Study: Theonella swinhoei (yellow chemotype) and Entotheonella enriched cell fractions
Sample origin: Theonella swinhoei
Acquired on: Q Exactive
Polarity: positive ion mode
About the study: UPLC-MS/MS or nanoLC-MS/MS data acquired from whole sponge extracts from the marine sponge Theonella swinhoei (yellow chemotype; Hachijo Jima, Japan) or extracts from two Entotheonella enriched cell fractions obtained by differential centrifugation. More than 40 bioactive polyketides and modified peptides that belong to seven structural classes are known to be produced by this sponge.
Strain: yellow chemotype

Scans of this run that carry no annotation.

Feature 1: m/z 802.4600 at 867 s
[345.170,0.195] [301.144,0.198] [256.141,0.151] [255.138,0.649] [241.143,0.587] [219.102,0.537] [197.117,0.391] [179.107,0.225]
[176.079,0.120] [175.076,1.000] [173.060,0.160] [151.112,0.171] [133.086,0.115] [113.060,0.833]

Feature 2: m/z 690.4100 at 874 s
[368.215,0.118] [367.212,0.512] [323.186,0.116] [305.176,0.061] [295.191,0.108] [277.180,0.210] [259.169,0.075] [249.185,0.136]
[175.076,0.050] [173.060,0.190] [133.086,0.096] [114.064,0.075] [113.060,1.000] [105.034,0.199]

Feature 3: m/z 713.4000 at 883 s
[345.169,0.325] [302.147,0.121] [301.143,0.542] [273.148,0.176] [256.141,0.134] [255.138,0.618] [227.143,0.164] [215.107,0.135]
[175.076,0.125] [173.060,0.317] [169.101,0.135] [151.112,0.131] [113.060,1.000] [105.034,0.534]

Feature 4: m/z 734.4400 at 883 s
[474.379,0.101] [367.212,0.158] [323.185,0.068] [277.180,0.102] [241.143,0.047] [239.127,0.053] [236.149,0.085] [197.118,0.052]
[175.076,0.073] [173.060,0.157] [133.086,0.109] [114.063,0.063] [113.060,1.000] [105.034,0.240]

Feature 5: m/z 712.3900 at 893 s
[345.170,0.074] [327.159,0.181] [301.143,0.093] [255.138,0.129] [211.148,0.192] [175.076,0.065] [174.063,0.059] [173.060,0.437]
[133.086,0.066] [114.063,0.074] [113.060,1.000] [105.034,0.208]

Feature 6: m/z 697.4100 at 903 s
[695.400,0.165] [371.220,0.233] [309.279,0.099] [231.063,0.542] [197.118,0.070] [187.037,0.112] [175.076,0.095] [173.060,0.201]
[169.026,0.173] [133.086,0.566] [125.000,0.251] [113.060,1.000] [105.034,0.268] [98.985,0.071]

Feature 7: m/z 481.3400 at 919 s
[402.290,0.126] [401.287,0.490] [339.250,0.044] [323.086,0.108] [200.172,0.143] [199.169,1.000] [89.060,0.076]

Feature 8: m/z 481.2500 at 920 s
[481.253,0.176] [402.290,0.105] [401.287,0.424] [323.086,0.094] [200.172,0.138] [199.169,1.000] [89.060,0.074]

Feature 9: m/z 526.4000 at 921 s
[507.269,0.090] [447.319,0.053] [446.317,0.275] [445.313,1.000] [383.277,0.125] [367.113,0.231] [323.086,0.045] [200.173,0.057]
[199.169,0.380] [89.060,0.049]

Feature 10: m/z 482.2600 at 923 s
[482.257,0.111] [463.243,0.043] [403.293,0.041] [402.291,0.258] [401.287,1.000] [339.251,0.088] [323.087,0.214] [200.173,0.111]
[199.169,0.785] [89.060,0.073]

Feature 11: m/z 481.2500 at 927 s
[481.254,0.418] [463.243,0.043] [402.290,0.247] [401.287,1.000] [339.251,0.091] [323.087,0.219] [199.169,0.142] [125.000,0.043]
[89.060,0.045]

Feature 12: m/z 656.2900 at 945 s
[640.351,0.047] [639.348,0.182] [578.396,0.266] [577.393,1.000] [515.356,0.174] [499.192,0.071] [430.236,0.216] [429.233,0.769]
[416.148,0.122] [389.160,0.049] [358.196,0.049] [195.084,0.290] [113.060,0.190] [105.034,0.097]

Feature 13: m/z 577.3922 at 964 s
[577.392,1.000]

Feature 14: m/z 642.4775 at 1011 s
[228.204,0.161] [227.201,1.000] [133.086,0.056] [89.060,0.164]

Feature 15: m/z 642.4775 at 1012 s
[228.204,0.190] [227.201,1.000] [133.086,0.056] [89.060,0.172]

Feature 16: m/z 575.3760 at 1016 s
[575.376,1.000] [375.199,0.021]

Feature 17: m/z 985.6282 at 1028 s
[985.628,1.000] [786.453,0.012] [785.444,0.025] [228.203,0.019] [227.201,0.025] [113.060,0.009] [103.076,0.008] [89.060,0.012]

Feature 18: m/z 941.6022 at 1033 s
[941.601,1.000] [742.429,0.013] [741.423,0.029] [228.204,0.006] [227.200,0.006] [113.060,0.007] [89.060,0.006]

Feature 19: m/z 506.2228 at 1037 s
[148.025,0.403] [117.057,0.043] [116.053,1.000] [88.022,0.440] [72.082,0.072] [59.991,0.070]

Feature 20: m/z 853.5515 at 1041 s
[853.549,1.000] [654.375,0.012] [653.372,0.034] [228.204,0.009] [227.201,0.014] [171.138,0.005] [89.060,0.007]

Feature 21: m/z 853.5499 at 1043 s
[853.549,1.000] [654.376,0.017] [653.371,0.036] [227.200,0.007] [171.138,0.007]

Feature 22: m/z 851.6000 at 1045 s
[229.207,0.062] [228.204,0.483] [227.201,1.000]

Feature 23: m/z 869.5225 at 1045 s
[869.524,0.212] [227.201,1.000] [171.138,0.930] [113.060,0.042] [89.060,0.066]

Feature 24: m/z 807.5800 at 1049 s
[229.206,0.068] [228.204,0.520] [227.201,1.000]

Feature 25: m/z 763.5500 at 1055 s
[229.206,0.075] [228.204,0.592] [227.200,1.000]

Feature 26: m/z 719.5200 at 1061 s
[229.206,0.079] [228.204,0.642] [227.200,1.000] [103.076,0.164]

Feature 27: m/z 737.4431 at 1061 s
[737.442,0.357] [499.382,0.043] [498.379,0.103] [480.369,0.070] [475.382,0.125] [474.379,0.358] [457.371,0.068] [456.368,0.180]
[381.298,0.092] [237.153,0.150] [236.149,1.000] [162.113,0.050] [144.102,0.164] [58.066,0.063]

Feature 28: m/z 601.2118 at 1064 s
[390.167,0.275] [389.160,0.254] [377.179,0.246] [359.198,0.135] [358.196,0.562] [343.173,0.213] [302.134,0.104] [228.204,0.221]
[227.201,0.379] [200.950,0.164] [196.088,0.122] [195.084,1.000] [193.068,0.162] [139.021,0.210]

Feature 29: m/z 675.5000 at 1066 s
[229.206,0.092] [228.204,0.692] [227.200,1.000] [103.076,0.161]

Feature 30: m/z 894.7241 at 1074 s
[228.204,0.153] [227.200,1.000] [103.076,0.111]
